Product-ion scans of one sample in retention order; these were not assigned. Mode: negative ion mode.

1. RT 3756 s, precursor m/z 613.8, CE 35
293.9 [22]
297.0 [12]
310.3 [23]
386.2 [87]
427.7 [27]
437.2 [27]
455.2 [54]
467.1 [41]
469.0 [48]
482.5 [12]
517.3 [22]
525.0 [19]
539.5 [31]
549.4 [8]
552.1 [11]
554.4 [16]
567.1 [60]
568.3 [32]
575.2 [32]
577.7 [16]
579.6 [23]
584.7 [27]
594.9 [21]
596.4 [11]
598.7 [100]
604.0 [62]
605.3 [65]
607.3 [43]

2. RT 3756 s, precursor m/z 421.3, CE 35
135.2 [10]
159.1 [13]
195.2 [9]
229.3 [11]
231.0 [19]
308.1 [10]
319.2 [20]
325.4 [46]
327.4 [13]
331.7 [17]
335.4 [18]
337.4 [12]
341.3 [23]
342.1 [13]
350.0 [22]
353.2 [14]
357.4 [10]
363.1 [42]
371.3 [24]
374.8 [19]
375.6 [45]
376.5 [21]
378.0 [31]
385.0 [14]
386.0 [15]
389.1 [14]
403.0 [100]
404.0 [12]

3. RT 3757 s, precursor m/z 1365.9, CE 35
1206.1 [100]

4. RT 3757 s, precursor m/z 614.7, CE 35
227.9 [15]
274.2 [12]
289.2 [6]
319.1 [19]
343.1 [46]
369.3 [14]
399.1 [27]
407.0 [9]
413.2 [29]
470.1 [30]
526.4 [12]
528.8 [7]
539.4 [10]
548.6 [9]
554.3 [35]
568.3 [50]
569.1 [11]
570.8 [14]
572.0 [11]
587.1 [17]
591.0 [9]
594.0 [22]
594.7 [9]
596.4 [68]
597.3 [100]
598.7 [5]

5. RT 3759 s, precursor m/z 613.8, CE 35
243.4 [21]
310.6 [16]
319.0 [28]
324.8 [9]
326.2 [11]
411.1 [43]
443.2 [24]
445.3 [26]
452.4 [20]
457.1 [31]
465.0 [10]
517.1 [20]
522.7 [6]
524.4 [18]
526.9 [12]
533.2 [15]
534.4 [14]
545.2 [22]
550.0 [48]
559.1 [20]
566.9 [100]
568.1 [21]
578.3 [51]
583.8 [12]
595.8 [38]
596.5 [18]
613.6 [56]

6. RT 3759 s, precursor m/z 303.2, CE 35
241.3 [2]
259.2 [4]
285.3 [100]
287.2 [3]

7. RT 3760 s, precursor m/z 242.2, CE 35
92.7 [3]
129.1 [4]
174.9 [2]
181.2 [10]
182.1 [64]
183.3 [2]
197.2 [5]
199.2 [8]
202.9 [2]
225.2 [44]
226.2 [100]
227.2 [4]

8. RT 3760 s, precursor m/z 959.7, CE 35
557.3 [77]
590.0 [84]
721.2 [27]
884.4 [100]
913.6 [98]
914.4 [85]
923.9 [39]
945.5 [56]

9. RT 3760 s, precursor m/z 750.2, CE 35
654.0 [57]
676.9 [14]
703.7 [53]
706.0 [36]
714.2 [40]
731.7 [52]
732.4 [100]

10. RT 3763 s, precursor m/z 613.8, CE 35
199.1 [10]
213.1 [21]
240.9 [10]
259.2 [11]
289.3 [20]
372.3 [18]
401.2 [20]
443.1 [11]
453.8 [15]
485.5 [24]
509.3 [7]
518.1 [11]
545.4 [31]
546.1 [9]
550.1 [5]
567.1 [94]
567.9 [15]
569.2 [16]
570.3 [53]
572.1 [7]
578.2 [7]
582.4 [34]
583.8 [17]
586.6 [15]
590.8 [6]
595.5 [78]
596.5 [100]
610.1 [19]

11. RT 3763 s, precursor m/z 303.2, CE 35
223.2 [2]
241.3 [2]
257.0 [3]
259.0 [2]
285.2 [100]
287.3 [3]
296.9 [2]

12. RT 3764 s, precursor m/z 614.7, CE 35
228.1 [11]
283.6 [30]
396.0 [41]
413.0 [14]
421.1 [25]
426.3 [47]
431.3 [34]
466.1 [38]
469.2 [19]
485.5 [71]
491.9 [19]
506.3 [68]
519.4 [67]
540.0 [15]
547.0 [18]
551.1 [16]
553.2 [13]
561.3 [41]
562.6 [26]
568.4 [88]
576.4 [24]
579.2 [54]
587.0 [92]
595.0 [29]
596.5 [100]
597.2 [16]
606.6 [24]
614.6 [23]

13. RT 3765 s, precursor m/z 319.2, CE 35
241.2 [12]
257.4 [11]
274.7 [2]
283.4 [15]
301.2 [100]

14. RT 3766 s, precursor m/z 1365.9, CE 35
657.1 [54]
1106.1 [100]

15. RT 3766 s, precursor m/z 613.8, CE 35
242.1 [11]
282.9 [5]
310.4 [7]
323.2 [7]
331.2 [7]
341.7 [21]
349.3 [8]
371.1 [7]
383.3 [6]
450.1 [13]
466.0 [30]
467.5 [9]
487.1 [22]
511.0 [12]
512.3 [5]
516.4 [5]
518.0 [7]
524.0 [20]
546.3 [24]
551.8 [7]
555.5 [7]
567.4 [7]
568.0 [40]
577.8 [22]
589.8 [5]
595.4 [71]
596.3 [100]
604.3 [13]

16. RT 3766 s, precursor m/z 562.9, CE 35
294.9 [6]
327.3 [9]
330.9 [8]
342.0 [12]
352.1 [19]
363.0 [13]
375.3 [26]
378.6 [13]
405.0 [49]
417.4 [16]
418.9 [16]
426.9 [14]
431.6 [28]
467.2 [17]
495.2 [20]
499.0 [14]
501.5 [16]
502.4 [26]
516.5 [46]
517.1 [11]
518.9 [100]
519.6 [36]
535.1 [7]
543.5 [10]
544.8 [70]
546.9 [31]
554.4 [7]
563.3 [29]

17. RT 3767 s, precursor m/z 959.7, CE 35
723.9 [100]
941.4 [67]

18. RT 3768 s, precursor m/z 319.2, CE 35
241.3 [10]
257.3 [8]
283.3 [9]
285.1 [3]
301.2 [100]

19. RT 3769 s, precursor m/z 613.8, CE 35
387.5 [11]
453.1 [40]
472.1 [18]
480.3 [8]
515.3 [26]
531.9 [44]
541.3 [60]
545.1 [12]
545.9 [17]
567.2 [38]
567.9 [18]
570.3 [17]
577.4 [34]
578.0 [27]
584.1 [32]
595.5 [97]
596.2 [100]

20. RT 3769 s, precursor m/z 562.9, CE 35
255.5 [15]
382.1 [18]
390.0 [7]
407.2 [10]
420.9 [12]
432.3 [12]
448.5 [32]
469.5 [14]
472.9 [18]
477.3 [28]
478.9 [20]
489.9 [41]
491.3 [26]
494.8 [20]
499.0 [15]
500.3 [26]
505.4 [18]
509.0 [35]
516.0 [100]
517.2 [76]
518.0 [43]
518.7 [16]
527.5 [8]
539.7 [27]
545.1 [19]

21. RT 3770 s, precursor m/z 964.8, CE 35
814.8 [21]
868.0 [71]
896.8 [100]
902.3 [21]
917.7 [59]
921.0 [19]
929.0 [32]
946.0 [34]

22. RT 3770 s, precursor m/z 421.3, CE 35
224.0 [9]
247.3 [10]
263.2 [9]
277.2 [10]
279.4 [14]
306.1 [8]
311.2 [6]
317.5 [8]
325.4 [28]
329.4 [8]
339.5 [15]
344.9 [24]
355.3 [15]
356.8 [16]
357.5 [19]
363.2 [9]
365.2 [13]
373.3 [8]
374.7 [100]
375.4 [44]
376.7 [6]
378.2 [39]
385.0 [18]
385.6 [10]
386.4 [9]
402.7 [8]
403.7 [10]
404.7 [28]

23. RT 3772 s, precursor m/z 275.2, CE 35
257.2 [100]
259.1 [3]

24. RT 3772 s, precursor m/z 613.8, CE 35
254.6 [20]
283.9 [11]
394.0 [100]
404.1 [11]
415.2 [22]
475.6 [17]
492.6 [12]
499.2 [20]
507.1 [22]
527.2 [20]
529.1 [11]
533.6 [34]
542.4 [27]
545.3 [12]
551.1 [10]
553.1 [9]
554.6 [41]
556.1 [27]
559.0 [9]
567.2 [34]
568.1 [28]
569.1 [16]
577.2 [11]
578.6 [11]
581.1 [15]
584.5 [31]
594.7 [10]
596.2 [44]

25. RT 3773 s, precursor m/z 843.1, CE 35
285.0 [3]
419.3 [5]
466.3 [3]
475.9 [3]
492.1 [18]
497.5 [13]
568.2 [21]
634.9 [5]
690.1 [2]
714.4 [11]
730.4 [9]
747.2 [11]
749.9 [22]
750.9 [3]
779.0 [23]
779.7 [22]
796.9 [2]
801.7 [12]
804.4 [4]
807.1 [9]
824.7 [100]
826.2 [2]

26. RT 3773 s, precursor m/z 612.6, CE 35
221.8 [5]
264.0 [7]
270.2 [14]
287.9 [15]
405.4 [23]
417.1 [8]
419.9 [11]
469.9 [18]
510.2 [13]
516.2 [11]
517.1 [19]
520.2 [9]
528.1 [20]
529.1 [7]
551.0 [6]
566.3 [26]
567.0 [32]
570.6 [32]
575.2 [6]
576.1 [11]
577.1 [9]
594.3 [65]
595.2 [100]
597.8 [11]
604.1 [12]
607.7 [24]
613.0 [35]

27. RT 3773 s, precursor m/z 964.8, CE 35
704.2 [10]
875.8 [55]
879.5 [10]
897.2 [41]
901.0 [23]
920.4 [8]
937.6 [23]
945.0 [9]
946.2 [100]

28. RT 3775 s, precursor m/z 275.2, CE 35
257.2 [100]

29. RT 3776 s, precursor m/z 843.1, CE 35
369.1 [100]
540.2 [32]
622.8 [68]
653.1 [99]
760.4 [68]
778.6 [48]
780.5 [82]
818.4 [39]
819.1 [36]
824.1 [26]
825.1 [48]

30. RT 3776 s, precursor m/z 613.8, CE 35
191.2 [8]
284.2 [9]
319.2 [10]
339.1 [28]
372.3 [29]
383.5 [6]
399.3 [15]
416.0 [12]
424.6 [20]
452.3 [11]
497.6 [6]
543.4 [27]
545.0 [13]
546.0 [33]
549.1 [100]
550.6 [14]
553.9 [8]
567.2 [53]
569.8 [68]
571.2 [21]
573.1 [28]
577.3 [25]
590.1 [15]
593.9 [32]
595.0 [38]
595.8 [33]
605.8 [18]

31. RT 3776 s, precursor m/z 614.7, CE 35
257.0 [18]
352.4 [12]
373.1 [29]
430.2 [12]
431.6 [11]
468.3 [16]
468.9 [45]
484.0 [22]
493.3 [12]
509.9 [36]
514.4 [60]
534.2 [54]
543.2 [26]
546.2 [94]
556.9 [41]
568.2 [100]
570.4 [52]
573.1 [19]
576.2 [18]
578.3 [20]
596.7 [97]

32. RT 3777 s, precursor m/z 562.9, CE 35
315.1 [10]
373.4 [12]
378.8 [13]
407.2 [23]
417.3 [19]
434.4 [19]
439.1 [46]
441.1 [43]
458.3 [16]
460.9 [10]
462.2 [16]
465.1 [12]
466.3 [22]
467.2 [34]
474.4 [71]
486.2 [18]
488.5 [48]
495.1 [50]
500.1 [34]
506.8 [13]
516.5 [52]
517.3 [96]
519.1 [61]
520.8 [51]
521.6 [14]
540.0 [27]
544.9 [100]

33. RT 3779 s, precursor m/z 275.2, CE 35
257.2 [100]
259.2 [3]

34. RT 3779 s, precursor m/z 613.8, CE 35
275.3 [17]
299.4 [13]
319.0 [16]
323.2 [30]
381.3 [24]
413.2 [15]
468.1 [21]
494.0 [71]
498.9 [28]
501.1 [23]
507.6 [17]
510.6 [20]
540.9 [33]
545.4 [20]
546.1 [8]
567.2 [40]
567.9 [20]
569.0 [24]
572.6 [26]
577.5 [32]
585.3 [10]
593.1 [47]
596.3 [100]
599.3 [18]
604.1 [65]
605.2 [48]
606.1 [65]
614.0 [15]

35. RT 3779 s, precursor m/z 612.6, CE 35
267.0 [9]
341.1 [60]
358.2 [11]
389.6 [35]
413.2 [25]
426.2 [11]
430.9 [8]
441.6 [23]
443.0 [12]
449.3 [31]
498.8 [57]
510.1 [13]
516.1 [38]
539.3 [21]
544.6 [57]
550.0 [13]
566.2 [7]
567.4 [34]
569.4 [32]
570.1 [37]
577.5 [20]
592.9 [18]
594.1 [100]
595.5 [57]
603.4 [7]
612.6 [28]

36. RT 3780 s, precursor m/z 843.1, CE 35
760.7 [58]
763.1 [14]
796.8 [46]
797.8 [100]
802.6 [62]
806.7 [26]
825.5 [48]
831.2 [19]

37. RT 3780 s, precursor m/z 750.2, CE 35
448.4 [27]
496.2 [15]
613.9 [14]
627.8 [32]
661.6 [33]
664.7 [11]
686.1 [42]
704.0 [33]
708.0 [12]
713.5 [30]
714.3 [26]
726.9 [9]
727.6 [15]
728.8 [44]
731.9 [100]
741.1 [8]

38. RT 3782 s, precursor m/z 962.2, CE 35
790.1 [22]
865.3 [44]
898.0 [18]
920.2 [11]
931.7 [5]
944.2 [37]
946.2 [76]
952.7 [10]
959.8 [100]

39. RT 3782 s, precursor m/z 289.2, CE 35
253.1 [3]
271.2 [100]
273.2 [2]

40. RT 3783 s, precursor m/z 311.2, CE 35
111.1 [2]
155.2 [3]
183.1 [39]
184.2 [7]
185.1 [2]
197.1 [16]
198.2 [4]
206.1 [3]
225.2 [13]
227.3 [5]
239.1 [9]
240.0 [5]
242.8 [16]
248.6 [2]
249.3 [12]
251.5 [2]
263.4 [4]
265.0 [9]
267.1 [28]
269.1 [3]
275.1 [3]
283.3 [3]
293.1 [100]
296.3 [2]
311.2 [17]

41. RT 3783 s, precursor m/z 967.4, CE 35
623.2 [15]
807.2 [100]
889.1 [23]
893.6 [32]
898.9 [56]
906.1 [42]
938.7 [77]

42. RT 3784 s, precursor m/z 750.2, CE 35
317.1 [14]
384.4 [20]
440.2 [18]
451.5 [23]
461.9 [26]
517.0 [12]
555.9 [47]
563.4 [17]
657.7 [28]
679.5 [49]
685.6 [25]
704.2 [90]
705.5 [59]
706.5 [39]
714.3 [15]
732.2 [100]

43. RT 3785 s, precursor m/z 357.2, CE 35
115.1 [3]
183.2 [4]
185.0 [3]
199.2 [3]
243.1 [2]
257.4 [3]
271.1 [2]
277.3 [2]
283.9 [2]
289.0 [2]
297.1 [3]
299.0 [3]
310.9 [20]
311.9 [3]
313.5 [5]
315.2 [3]
321.1 [4]
322.1 [3]
323.3 [16]
327.1 [2]
339.2 [100]
340.1 [3]
341.2 [10]
342.3 [3]

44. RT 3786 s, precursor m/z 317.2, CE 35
281.3 [20]
283.2 [3]
299.2 [100]

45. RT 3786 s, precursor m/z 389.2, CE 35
201.1 [4]
213.0 [3]
219.4 [8]
233.4 [13]
243.2 [11]
247.3 [5]
252.8 [4]
255.6 [4]
259.4 [7]
275.4 [8]
281.1 [5]
283.3 [5]
289.3 [6]
292.9 [8]
294.0 [6]
301.1 [8]
305.2 [4]
315.4 [8]
321.1 [9]
329.2 [11]
343.2 [39]
345.0 [34]
346.0 [5]
347.3 [9]
353.3 [22]
371.3 [100]
372.5 [4]
373.3 [6]

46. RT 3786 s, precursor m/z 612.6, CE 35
203.9 [6]
255.0 [9]
293.5 [28]
313.1 [8]
360.3 [8]
420.2 [11]
450.4 [9]
461.2 [6]
479.0 [14]
502.9 [21]
516.0 [21]
523.1 [10]
544.9 [10]
548.3 [13]
550.0 [11]
551.3 [16]
566.0 [79]
566.9 [15]
578.0 [7]
581.7 [17]
588.6 [13]
594.4 [30]
595.0 [100]
596.7 [25]
604.0 [9]
606.9 [9]

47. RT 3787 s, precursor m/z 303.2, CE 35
225.3 [3]
257.2 [2]
259.2 [2]
261.9 [2]
285.2 [100]
287.4 [2]

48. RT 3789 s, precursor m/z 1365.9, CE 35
1153.1 [95]
1206.0 [100]

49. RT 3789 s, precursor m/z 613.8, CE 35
178.1 [17]
227.0 [5]
284.1 [16]
293.1 [12]
339.4 [32]
359.4 [10]
368.6 [25]
393.3 [24]
465.1 [15]
499.4 [100]
518.2 [9]
521.1 [5]
532.5 [8]
538.9 [5]
541.7 [13]
544.7 [8]
550.3 [33]
567.1 [7]
569.1 [14]
570.3 [8]
571.0 [32]
577.5 [95]
591.0 [40]
594.9 [35]
595.8 [70]
599.8 [11]

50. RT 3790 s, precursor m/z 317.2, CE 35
281.3 [16]
299.2 [100]

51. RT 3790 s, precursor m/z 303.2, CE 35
257.1 [3]
285.3 [100]
287.5 [2]

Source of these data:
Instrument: LTQ-FT (Thermo Fisher Scientific)
Sample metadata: blank injection
Title: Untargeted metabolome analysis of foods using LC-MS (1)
